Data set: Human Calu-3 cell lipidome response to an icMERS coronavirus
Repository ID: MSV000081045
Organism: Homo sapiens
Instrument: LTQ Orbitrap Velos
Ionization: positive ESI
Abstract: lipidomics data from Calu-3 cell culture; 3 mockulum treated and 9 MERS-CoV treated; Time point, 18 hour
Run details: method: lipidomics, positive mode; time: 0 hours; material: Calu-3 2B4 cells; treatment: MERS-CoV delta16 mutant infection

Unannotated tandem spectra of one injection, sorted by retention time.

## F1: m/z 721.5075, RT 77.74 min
{184.073, 1000}
{185.077, 96}
{324.363, 47}
{338.378, 939}
{339.382, 214}
{566.623, 236}
{567.627, 164}
{576.639, 46}
{632.707, 323}
{633.708, 131}
{650.720, 57}
{661.063, 20}

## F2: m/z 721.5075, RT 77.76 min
{183.913, 168}
{338.366, 1000}
{352.357, 127}
{566.684, 790}
{567.691, 841}
{632.818, 892}
{633.785, 324}
{634.734, 55}
{650.953, 98}
{651.874, 59}
{660.942, 52}
{661.645, 60}
{663.653, 58}
{703.586, 159}

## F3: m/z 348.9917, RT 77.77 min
{95.085, 1000}
{102.862, 689}
{109.101, 995}
{123.079, 802}
{126.848, 630}
{162.994, 804}
{183.959, 596}
{320.003, 608}
{331.229, 709}
{346.702, 820}

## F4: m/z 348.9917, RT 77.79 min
{94.949, 47}
{123.024, 54}
{133.016, 61}
{166.168, 85}
{223.233, 50}
{271.281, 61}
{289.172, 206}
{291.250, 119}
{292.357, 107}
{305.205, 102}
{307.312, 213}
{330.666, 85}
{331.411, 1000}
{332.377, 158}

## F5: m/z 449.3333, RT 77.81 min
{85.054, 162}
{99.122, 116}
{141.068, 443}
{142.115, 277}
{288.974, 157}
{290.095, 752}
{291.219, 472}
{308.253, 171}
{309.293, 271}
{389.298, 281}
{391.280, 288}
{403.388, 118}
{431.453, 1000}
{432.337, 256}

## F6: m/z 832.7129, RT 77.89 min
{184.022, 1000}
{185.146, 27}
{300.323, 400}
{355.195, 66}
{561.665, 23}
{576.805, 22}
{594.641, 45}
{690.821, 22}
{691.731, 33}
{773.685, 86}
{796.971, 26}
{814.764, 44}

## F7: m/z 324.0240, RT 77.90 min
{222.977, 288}
{264.003, 399}
{264.987, 1000}
{266.007, 36}
{284.019, 49}

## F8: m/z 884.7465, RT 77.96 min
{183.953, 1000}
{504.454, 230}
{579.529, 182}
{599.622, 163}
{600.668, 160}
{602.661, 181}
{627.489, 192}
{628.515, 322}
{765.045, 169}
{824.716, 326}
{825.711, 196}
{849.069, 178}
{866.955, 373}
{867.733, 228}

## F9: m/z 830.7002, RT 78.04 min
{183.971, 1000}
{184.990, 34}
{573.616, 27}
{645.781, 28}
{668.796, 36}
{689.818, 232}
{745.600, 29}
{769.974, 27}
{770.823, 57}
{771.703, 100}
{773.293, 24}
{795.923, 22}
{812.831, 85}
{813.700, 27}

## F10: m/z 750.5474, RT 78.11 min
{266.293, 51}
{359.372, 46}
{361.319, 185}
{364.371, 1000}
{365.335, 50}
{387.329, 539}
{390.342, 736}
{392.397, 171}
{609.667, 135}
{626.830, 79}
{691.749, 46}
{707.584, 279}
{714.637, 62}
{732.706, 381}

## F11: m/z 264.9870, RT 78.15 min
{221.993, 50}
{222.977, 1000}
{223.978, 782}
{224.979, 267}
{264.987, 833}

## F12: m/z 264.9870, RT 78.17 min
{109.143, 98}
{123.128, 73}
{137.090, 57}
{139.112, 69}
{149.176, 57}
{181.084, 80}
{203.215, 71}
{205.181, 186}
{207.175, 87}
{221.253, 72}
{222.930, 131}
{246.252, 132}
{247.224, 1000}
{248.170, 169}

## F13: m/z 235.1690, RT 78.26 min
{81.078, 36}
{123.131, 46}
{135.132, 64}
{139.181, 52}
{157.030, 44}
{161.122, 106}
{177.085, 109}
{178.160, 36}
{179.184, 157}
{179.893, 44}
{193.002, 1000}
{199.227, 34}
{217.233, 766}
{218.220, 84}

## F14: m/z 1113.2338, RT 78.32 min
{419.452, 171}
{758.077, 202}
{784.960, 171}
{810.058, 198}
{878.859, 158}
{895.007, 167}
{923.038, 181}
{962.880, 164}
{996.565, 188}
{1028.306, 265}
{1055.096, 187}
{1066.901, 170}
{1095.156, 942}
{1096.327, 1000}

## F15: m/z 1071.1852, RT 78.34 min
{595.606, 246}
{723.546, 272}
{812.763, 242}
{840.800, 235}
{880.760, 410}
{909.898, 228}
{950.433, 246}
{984.929, 274}
{986.276, 291}
{1011.223, 374}
{1011.873, 329}
{1027.010, 272}
{1053.085, 349}
{1054.079, 1000}

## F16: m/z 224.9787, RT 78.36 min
{110.997, 110}
{124.084, 69}
{125.137, 104}
{151.002, 132}
{164.032, 99}
{165.162, 222}
{168.204, 70}
{179.160, 136}
{183.147, 229}
{184.065, 101}
{189.206, 89}
{197.105, 101}
{207.149, 1000}
{208.118, 217}

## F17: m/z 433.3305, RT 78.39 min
{98.984, 1000}
{109.102, 43}
{149.023, 436}
{150.132, 33}
{165.919, 32}
{206.026, 39}
{208.953, 152}
{210.950, 221}
{212.948, 35}
{231.994, 34}
{294.362, 37}
{322.985, 41}
{338.173, 33}
{369.429, 35}

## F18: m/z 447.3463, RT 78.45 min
{85.050, 237}
{99.052, 184}
{141.040, 753}
{148.979, 59}
{289.105, 1000}
{307.194, 332}
{429.430, 33}
{431.179, 21}

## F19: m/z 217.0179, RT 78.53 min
{109.106, 37}
{111.030, 126}
{119.100, 28}
{125.111, 22}
{128.862, 32}
{130.103, 84}
{155.077, 769}
{157.098, 1000}
{157.906, 183}
{161.925, 20}
{173.041, 767}
{174.043, 23}
{181.069, 58}
{199.060, 662}

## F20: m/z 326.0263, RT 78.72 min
{183.062, 74}
{203.168, 44}
{226.151, 47}
{250.225, 47}
{252.224, 72}
{260.182, 38}
{265.990, 1000}
{267.018, 595}
{268.128, 80}
{284.237, 67}
{307.299, 178}
{308.300, 438}
{309.267, 310}
{318.287, 44}

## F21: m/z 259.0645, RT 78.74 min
{121.979, 85}
{129.020, 247}
{156.972, 113}
{173.949, 82}
{177.098, 174}
{185.116, 236}
{188.982, 86}
{201.170, 302}
{212.844, 144}
{215.274, 391}
{217.130, 1000}
{231.012, 199}
{241.180, 650}
{242.226, 513}

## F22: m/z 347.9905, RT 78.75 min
{123.080, 623}
{132.826, 380}
{164.939, 433}
{165.189, 383}
{251.083, 423}
{288.984, 1000}
{289.140, 607}

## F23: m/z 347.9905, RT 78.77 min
{123.058, 62}
{235.263, 86}
{252.270, 103}
{271.303, 100}
{289.030, 90}
{291.172, 274}
{293.302, 120}
{303.319, 63}
{307.295, 106}
{308.149, 55}
{321.343, 112}
{331.384, 1000}
{332.223, 59}
{340.235, 210}

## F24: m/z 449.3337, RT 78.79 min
{85.109, 157}
{99.125, 135}
{141.079, 394}
{142.058, 277}
{289.350, 120}
{290.213, 453}
{291.224, 297}
{309.197, 193}
{389.278, 173}
{390.296, 114}
{391.250, 361}
{413.465, 97}
{431.398, 1000}
{432.443, 165}

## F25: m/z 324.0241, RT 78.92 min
{177.874, 92}
{180.069, 88}
{197.237, 83}
{210.971, 74}
{236.080, 90}
{239.119, 139}
{264.057, 1000}
{265.108, 791}
{266.165, 279}
{267.193, 97}
{280.254, 149}
{305.329, 289}
{306.249, 734}
{307.310, 459}

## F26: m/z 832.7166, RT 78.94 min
{184.058, 1000}
{184.978, 22}
{355.166, 75}
{588.093, 21}
{649.706, 21}
{691.829, 43}
{747.556, 29}
{773.676, 46}
{815.064, 83}
{815.964, 63}

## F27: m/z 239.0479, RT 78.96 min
{116.968, 320}
{117.971, 121}
{138.000, 629}
{138.985, 59}
{156.012, 59}
{162.000, 297}
{179.027, 1000}
{180.011, 63}
{180.995, 488}
{182.154, 164}
{195.037, 60}
{196.040, 405}
{196.169, 69}
{197.041, 838}

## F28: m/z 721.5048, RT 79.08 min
{184.070, 1000}
{451.517, 108}
{580.616, 269}
{597.626, 119}
{661.535, 216}
{663.479, 227}
{667.758, 92}
{679.846, 126}
{682.775, 96}
{685.567, 92}
{702.907, 124}
{703.917, 580}
{704.816, 290}
{713.317, 117}

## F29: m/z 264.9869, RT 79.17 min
{221.992, 45}
{222.977, 1000}
{223.978, 760}
{224.979, 253}
{264.987, 814}

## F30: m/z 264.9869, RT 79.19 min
{137.113, 80}
{149.179, 71}
{163.070, 90}
{177.034, 97}
{181.060, 101}
{195.242, 62}
{205.110, 140}
{207.106, 115}
{221.142, 64}
{223.165, 60}
{229.052, 65}
{246.207, 81}
{247.160, 1000}
{248.012, 62}

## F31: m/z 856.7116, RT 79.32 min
{183.985, 1000}
{574.637, 67}
{592.628, 38}
{599.637, 63}
{600.582, 94}
{755.601, 37}
{769.466, 114}
{793.123, 34}
{796.763, 146}
{797.687, 482}
{798.824, 78}
{813.786, 38}
{838.293, 62}
{839.309, 114}

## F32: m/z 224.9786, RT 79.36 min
{109.111, 40}
{111.146, 42}
{141.141, 83}
{151.076, 89}
{161.199, 50}
{165.100, 63}
{167.134, 61}
{169.098, 36}
{179.115, 200}
{183.235, 270}
{184.076, 54}
{197.113, 73}
{207.188, 1000}
{208.222, 205}

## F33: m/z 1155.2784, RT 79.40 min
{370.951, 243}
{599.757, 244}
{738.741, 243}
{783.888, 332}
{811.717, 242}
{828.202, 267}
{871.540, 376}
{951.242, 383}
{1069.969, 384}
{1073.210, 259}
{1097.498, 522}
{1118.828, 363}
{1137.548, 1000}
{1138.159, 411}

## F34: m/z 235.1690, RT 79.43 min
{109.081, 78}
{111.129, 62}
{120.932, 59}
{123.127, 65}
{159.152, 93}
{161.010, 86}
{175.109, 160}
{177.201, 74}
{179.156, 346}
{192.943, 1000}
{194.105, 138}
{207.181, 108}
{217.137, 571}
{218.179, 81}

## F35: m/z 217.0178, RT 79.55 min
{59.069, 155}
{83.092, 34}
{89.012, 49}
{111.114, 35}
{143.097, 50}
{155.015, 218}
{157.121, 441}
{157.996, 169}
{159.042, 24}
{173.039, 518}
{175.023, 82}
{189.162, 30}
{199.114, 1000}

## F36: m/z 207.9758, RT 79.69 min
{98.096, 14}
{124.923, 10}
{149.008, 12}
{150.093, 13}
{166.086, 39}
{190.121, 17}
{190.159, 18}
{197.017, 11}
{197.775, 11}
{207.976, 1000}

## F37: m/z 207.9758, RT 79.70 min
{110.106, 155}
{111.038, 108}
{116.127, 97}
{125.085, 311}
{137.145, 55}
{147.967, 177}
{150.166, 71}
{166.166, 449}
{167.028, 722}
{180.189, 305}
{190.222, 1000}
{191.041, 473}

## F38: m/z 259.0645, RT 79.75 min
{114.913, 56}
{116.968, 15}
{119.917, 9}
{133.022, 10}
{135.016, 10}
{156.961, 52}
{161.964, 11}
{211.803, 9}
{217.018, 109}
{236.211, 9}
{252.962, 9}
{257.138, 11}
{259.065, 1000}

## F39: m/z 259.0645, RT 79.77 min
{133.034, 312}
{135.146, 242}
{137.065, 173}
{156.026, 192}
{175.101, 257}
{185.084, 254}
{189.181, 214}
{199.245, 204}
{200.097, 199}
{216.971, 340}
{218.150, 172}
{219.181, 191}
{241.240, 1000}
{242.208, 673}

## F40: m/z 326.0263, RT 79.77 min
{222.994, 31}
{223.979, 43}
{224.979, 367}
{266.006, 425}
{266.990, 1000}

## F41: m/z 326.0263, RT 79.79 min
{186.088, 37}
{193.210, 34}
{233.182, 27}
{263.247, 26}
{266.004, 1000}
{267.063, 529}
{268.017, 53}
{273.138, 25}
{284.150, 162}
{289.362, 25}
{291.337, 42}
{308.362, 392}
{309.237, 120}
{318.269, 27}

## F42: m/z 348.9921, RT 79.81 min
{149.087, 525}
{207.123, 243}
{243.146, 256}
{246.190, 253}
{262.949, 260}
{267.056, 369}
{279.283, 464}
{288.124, 278}
{289.113, 279}
{291.201, 1000}
{313.281, 366}
{321.291, 371}
{330.753, 313}
{332.276, 748}

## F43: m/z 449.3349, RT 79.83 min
{85.026, 117}
{141.135, 460}
{142.147, 318}
{143.175, 100}
{289.321, 170}
{290.253, 467}
{291.213, 378}
{309.254, 297}
{389.232, 333}
{391.038, 237}
{413.350, 124}
{431.394, 1000}
{432.381, 326}
{433.430, 88}

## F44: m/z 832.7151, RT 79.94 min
{184.014, 1000}
{185.145, 34}
{281.081, 23}
{355.226, 65}
{576.859, 47}
{633.908, 41}
{649.730, 39}
{691.730, 41}
{747.895, 51}
{773.668, 97}
{814.909, 56}
{815.646, 65}

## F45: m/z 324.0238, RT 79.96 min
{180.065, 188}
{210.163, 73}
{236.170, 86}
{262.227, 77}
{263.963, 1000}
{265.003, 849}
{266.090, 181}
{268.273, 64}
{280.188, 81}
{282.268, 261}
{288.362, 114}
{305.305, 319}
{306.272, 721}
{307.196, 193}

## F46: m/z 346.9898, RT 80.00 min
{135.034, 147}
{179.053, 156}
{201.114, 101}
{233.098, 109}
{242.990, 115}
{251.258, 111}
{273.159, 190}
{286.129, 161}
{287.153, 225}
{289.149, 271}
{301.207, 102}
{319.300, 183}
{329.293, 1000}
{338.413, 162}

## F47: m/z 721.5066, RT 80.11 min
{184.125, 664}
{185.074, 151}
{438.270, 238}
{483.515, 246}
{537.581, 210}
{590.538, 153}
{603.248, 148}
{647.572, 224}
{660.901, 176}
{661.588, 934}
{663.418, 161}
{702.818, 627}
{703.811, 1000}
{704.790, 504}

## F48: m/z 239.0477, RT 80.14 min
{116.968, 266}
{117.971, 76}
{138.000, 705}
{156.011, 46}
{162.001, 337}
{179.027, 1000}
{180.011, 71}
{180.995, 452}
{182.154, 147}
{195.036, 70}
{196.040, 336}
{197.041, 805}
{221.203, 58}
{222.185, 52}

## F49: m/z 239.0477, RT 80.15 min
{89.057, 32}
{133.134, 144}
{177.214, 69}
{178.971, 1000}
{180.045, 37}
{182.178, 84}
{193.146, 76}
{195.077, 61}
{196.085, 204}
{197.038, 289}
{203.181, 63}
{220.121, 35}
{221.159, 652}
{222.208, 83}

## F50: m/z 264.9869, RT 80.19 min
{221.993, 58}
{222.977, 1000}
{223.978, 778}
{224.979, 255}
{247.972, 22}
{264.987, 812}

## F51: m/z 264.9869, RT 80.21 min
{123.116, 66}
{149.048, 79}
{157.104, 48}
{177.168, 87}
{181.194, 65}
{205.172, 110}
{207.051, 151}
{208.112, 51}
{209.137, 53}
{219.249, 81}
{223.206, 59}
{237.253, 121}
{247.296, 1000}
{248.230, 103}

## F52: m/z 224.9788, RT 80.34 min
{97.088, 39}
{123.117, 184}
{124.089, 42}
{151.142, 66}
{161.134, 56}
{165.016, 156}
{179.186, 133}
{180.118, 44}
{182.214, 77}
{183.198, 83}
{183.986, 46}
{189.186, 174}
{197.059, 92}
{207.083, 1000}

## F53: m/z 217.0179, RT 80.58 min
{117.133, 59}
{121.100, 165}
{135.127, 53}
{155.115, 376}
{157.142, 1000}
{158.130, 175}
{173.021, 953}
{175.048, 140}
{180.116, 139}
{181.939, 68}
{190.096, 45}
{198.051, 50}
{199.075, 905}
{200.010, 239}

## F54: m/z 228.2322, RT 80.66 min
{102.099, 90}
{112.097, 116}
{115.076, 80}
{128.106, 806}
{147.192, 68}
{152.964, 64}
{167.972, 533}
{170.083, 198}
{182.091, 220}
{186.139, 152}
{187.194, 106}
{210.205, 1000}
{211.097, 851}
{213.122, 106}

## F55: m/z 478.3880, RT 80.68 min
{237.991, 87}
{267.251, 120}
{333.344, 107}
{393.242, 130}
{405.307, 179}
{416.167, 148}
{418.218, 430}
{419.345, 345}
{420.370, 181}
{421.436, 92}
{437.275, 87}
{460.465, 1000}
{461.475, 651}
{462.395, 91}

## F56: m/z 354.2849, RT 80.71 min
{103.016, 1000}
{163.159, 47}
{175.034, 771}
{267.019, 64}
{272.219, 53}
{283.251, 33}
{293.216, 34}
{294.222, 108}
{295.091, 47}
{308.155, 45}
{310.187, 40}
{318.268, 47}
{336.272, 295}
{337.325, 364}

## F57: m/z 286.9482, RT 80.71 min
{104.992, 1000}
{128.887, 22}
{160.977, 30}
{177.068, 260}
{204.957, 36}
{222.968, 25}

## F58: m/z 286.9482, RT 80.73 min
{105.041, 1000}
{154.047, 99}
{175.162, 57}
{177.122, 340}
{205.181, 104}
{213.197, 48}
{226.262, 53}
{227.245, 84}
{228.127, 46}
{229.043, 80}
{231.158, 80}
{244.247, 51}
{268.332, 129}
{269.319, 485}

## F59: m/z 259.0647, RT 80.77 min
{125.053, 130}
{133.112, 160}
{145.124, 141}
{157.009, 472}
{185.112, 586}
{185.796, 204}
{199.132, 824}
{201.095, 208}
{212.158, 137}
{216.144, 271}
{217.167, 878}
{227.276, 129}
{241.265, 1000}
{242.173, 635}

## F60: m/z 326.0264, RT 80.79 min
{196.231, 39}
{237.053, 38}
{253.242, 47}
{264.302, 49}
{266.056, 1000}
{267.180, 409}
{268.208, 130}
{282.217, 51}
{284.235, 108}
{291.356, 52}
{298.733, 45}
{307.300, 200}
{308.285, 488}
{309.302, 228}

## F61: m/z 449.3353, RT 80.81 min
{141.068, 441}
{142.148, 301}
{179.091, 102}
{289.199, 239}
{290.193, 341}
{291.250, 468}
{307.228, 119}
{308.267, 254}
{309.310, 281}
{389.334, 335}
{390.171, 139}
{391.284, 204}
{431.505, 1000}
{432.413, 375}

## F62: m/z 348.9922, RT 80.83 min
{135.014, 90}
{149.049, 124}
{186.952, 97}
{195.183, 204}
{249.171, 179}
{261.061, 279}
{267.023, 341}
{275.216, 100}
{279.264, 124}
{289.122, 107}
{290.143, 102}
{291.145, 136}
{331.343, 1000}
{332.244, 196}

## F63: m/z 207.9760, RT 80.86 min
{151.123, 19}
{166.088, 26}
{174.802, 12}
{190.123, 26}
{207.976, 1000}

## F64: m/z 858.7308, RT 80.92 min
{183.980, 1000}
{184.923, 24}
{594.649, 26}
{602.538, 36}
{717.786, 27}
{773.545, 31}
{798.706, 47}
{799.544, 56}
{840.841, 47}
{841.683, 26}

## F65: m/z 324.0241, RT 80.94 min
{222.977, 201}
{264.003, 431}
{264.987, 1000}
{265.990, 35}
{284.019, 29}

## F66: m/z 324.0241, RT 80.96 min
{180.042, 121}
{224.120, 68}
{238.889, 66}
{263.308, 63}
{264.033, 500}
{265.037, 468}
{266.156, 198}
{267.163, 75}
{283.093, 91}
{294.955, 53}
{296.302, 106}
{305.301, 159}
{306.184, 1000}
{307.172, 423}

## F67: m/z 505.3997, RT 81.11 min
{137.121, 48}
{248.935, 48}
{375.375, 49}
{417.442, 96}
{428.967, 77}
{445.283, 333}
{446.062, 50}
{447.374, 184}
{451.662, 58}
{463.234, 129}
{487.510, 1000}
{488.414, 162}
{496.871, 379}
{497.510, 178}

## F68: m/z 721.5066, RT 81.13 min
{184.043, 960}
{415.374, 234}
{539.727, 241}
{577.489, 289}
{597.624, 382}
{606.723, 244}
{615.508, 286}
{658.066, 328}
{661.400, 955}
{679.616, 449}
{685.615, 227}
{702.881, 465}
{703.768, 1000}
{704.729, 230}

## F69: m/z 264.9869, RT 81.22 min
{221.993, 56}
{222.977, 1000}
{223.978, 762}
{224.979, 234}
{264.987, 836}

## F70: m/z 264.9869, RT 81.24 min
{111.128, 60}
{123.078, 188}
{151.014, 67}
{163.197, 89}
{177.123, 78}
{191.085, 100}
{205.156, 252}
{206.204, 59}
{207.175, 193}
{209.163, 117}
{219.211, 109}
{223.105, 169}
{229.234, 110}
{247.250, 1000}

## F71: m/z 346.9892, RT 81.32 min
{187.023, 92}
{193.041, 189}
{233.241, 96}
{243.140, 143}
{259.223, 173}
{261.928, 105}
{264.929, 85}
{275.744, 107}
{289.082, 215}
{291.226, 142}
{305.188, 229}
{328.349, 100}
{329.223, 1000}
{330.290, 129}

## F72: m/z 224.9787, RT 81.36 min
{123.039, 78}
{124.090, 78}
{127.091, 60}
{139.937, 54}
{147.108, 40}
{151.071, 97}
{152.096, 79}
{165.167, 119}
{182.034, 69}
{184.045, 92}
{189.093, 211}
{197.122, 99}
{207.178, 1000}
{208.227, 264}

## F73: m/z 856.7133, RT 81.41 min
{184.038, 1000}
{550.784, 42}
{573.576, 64}
{574.802, 57}
{599.722, 113}
{600.649, 144}
{601.656, 42}
{769.674, 74}
{774.839, 49}
{796.886, 148}
{797.797, 695}
{798.915, 60}
{838.521, 123}
{839.127, 129}

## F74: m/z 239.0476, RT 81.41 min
{116.968, 519}
{117.971, 211}
{138.000, 1000}
{138.985, 80}
{156.011, 105}
{162.000, 526}
{179.027, 913}
{180.011, 84}
{180.995, 587}
{182.154, 238}
{195.036, 92}
{196.039, 431}
{197.041, 871}
{222.185, 76}

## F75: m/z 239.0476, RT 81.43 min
{133.087, 81}
{161.066, 67}
{177.136, 86}
{178.074, 56}
{178.973, 1000}
{181.057, 96}
{182.135, 81}
{193.166, 80}
{195.998, 338}
{196.981, 512}
{203.208, 78}
{220.271, 56}
{221.134, 556}
{222.169, 55}

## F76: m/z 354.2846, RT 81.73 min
{103.002, 1000}
{175.031, 581}
{183.029, 32}
{192.186, 41}
{267.150, 52}
{280.124, 33}
{285.019, 47}
{294.288, 45}
{296.214, 68}
{312.241, 34}
{318.293, 43}
{336.303, 249}
{337.282, 546}
{339.124, 34}

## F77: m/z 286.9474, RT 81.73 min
{104.992, 1000}
{177.068, 244}
{188.865, 22}
{204.959, 31}
{224.965, 46}
{226.183, 22}
{259.812, 22}

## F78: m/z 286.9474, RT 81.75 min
{104.987, 1000}
{124.917, 84}
{145.019, 99}
{177.081, 232}
{186.962, 119}
{195.092, 101}
{198.084, 105}
{204.982, 300}
{227.118, 281}
{228.971, 295}
{245.073, 197}
{268.304, 244}
{269.165, 728}
{270.119, 171}

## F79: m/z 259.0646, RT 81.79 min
{160.201, 101}
{182.092, 81}
{185.860, 83}
{195.825, 180}
{200.153, 79}
{203.212, 86}
{205.025, 66}
{213.250, 74}
{217.052, 451}
{223.260, 111}
{231.185, 130}
{240.277, 66}
{241.220, 1000}
{242.081, 117}

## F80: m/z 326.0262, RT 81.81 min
{126.957, 46}
{182.863, 85}
{238.193, 66}
{252.107, 59}
{263.261, 49}
{265.980, 1000}
{266.997, 481}
{268.084, 106}
{284.126, 75}
{291.209, 102}
{298.319, 37}
{307.350, 172}
{308.363, 334}
{309.227, 98}

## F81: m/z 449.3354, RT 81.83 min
{85.028, 108}
{141.059, 451}
{142.137, 369}
{289.351, 218}
{290.256, 289}
{291.156, 418}
{307.274, 107}
{309.232, 204}
{389.210, 649}
{391.261, 211}
{393.191, 109}
{407.470, 125}
{431.444, 1000}
{432.378, 185}

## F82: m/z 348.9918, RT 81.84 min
{288.983, 1000}

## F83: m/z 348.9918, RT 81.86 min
{151.194, 86}
{167.084, 60}
{235.092, 57}
{247.198, 78}
{249.211, 70}
{253.101, 54}
{265.072, 85}
{289.097, 410}
{290.177, 125}
{291.024, 140}
{307.106, 72}
{318.268, 80}
{331.309, 1000}
{332.240, 104}

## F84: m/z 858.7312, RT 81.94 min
{183.969, 1000}
{573.982, 42}
{600.581, 28}
{601.960, 25}
{798.753, 69}
{799.758, 68}
{800.610, 26}
{840.983, 76}

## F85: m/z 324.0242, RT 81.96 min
{126.068, 59}
{137.072, 91}
{179.955, 68}
{211.986, 102}
{263.257, 124}
{263.991, 784}
{265.002, 1000}
{266.068, 142}
{266.964, 163}
{281.868, 86}
{289.225, 60}
{296.300, 71}
{306.307, 670}
{307.335, 208}

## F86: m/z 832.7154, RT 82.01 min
{184.065, 1000}
{185.029, 25}
{221.092, 45}
{355.055, 51}
{446.477, 20}
{561.579, 22}
{576.295, 29}
{691.591, 26}
{747.508, 26}
{773.035, 44}
{773.778, 34}
{774.672, 23}
{815.006, 88}
{815.850, 61}

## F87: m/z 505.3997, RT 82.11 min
{255.264, 96}
{417.275, 84}
{423.110, 210}
{431.381, 84}
{445.344, 562}
{447.314, 144}
{459.257, 152}
{461.435, 87}
{469.377, 84}
{486.815, 125}
{487.477, 1000}
{488.482, 182}
{489.467, 82}
{497.093, 431}

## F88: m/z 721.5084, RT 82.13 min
{183.918, 780}
{185.186, 163}
{533.500, 159}
{586.562, 162}
{593.893, 162}
{597.504, 436}
{617.370, 150}
{661.607, 725}
{662.500, 152}
{663.605, 152}
{677.541, 173}
{702.702, 314}
{703.615, 1000}
{704.770, 223}

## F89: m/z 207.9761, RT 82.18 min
{98.096, 21}
{125.070, 13}
{127.142, 12}
{137.094, 12}
{151.123, 21}
{166.086, 44}
{175.101, 12}
{190.122, 27}
{190.159, 18}
{207.976, 1000}

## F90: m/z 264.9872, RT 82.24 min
{221.993, 47}
{222.977, 1000}
{223.978, 736}
{224.979, 235}
{264.987, 815}

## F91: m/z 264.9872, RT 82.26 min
{111.134, 101}
{123.086, 81}
{143.032, 58}
{177.176, 97}
{191.187, 88}
{205.124, 168}
{206.179, 76}
{207.024, 140}
{209.143, 77}
{223.121, 67}
{237.209, 109}
{246.243, 247}
{247.299, 1000}
{248.191, 89}
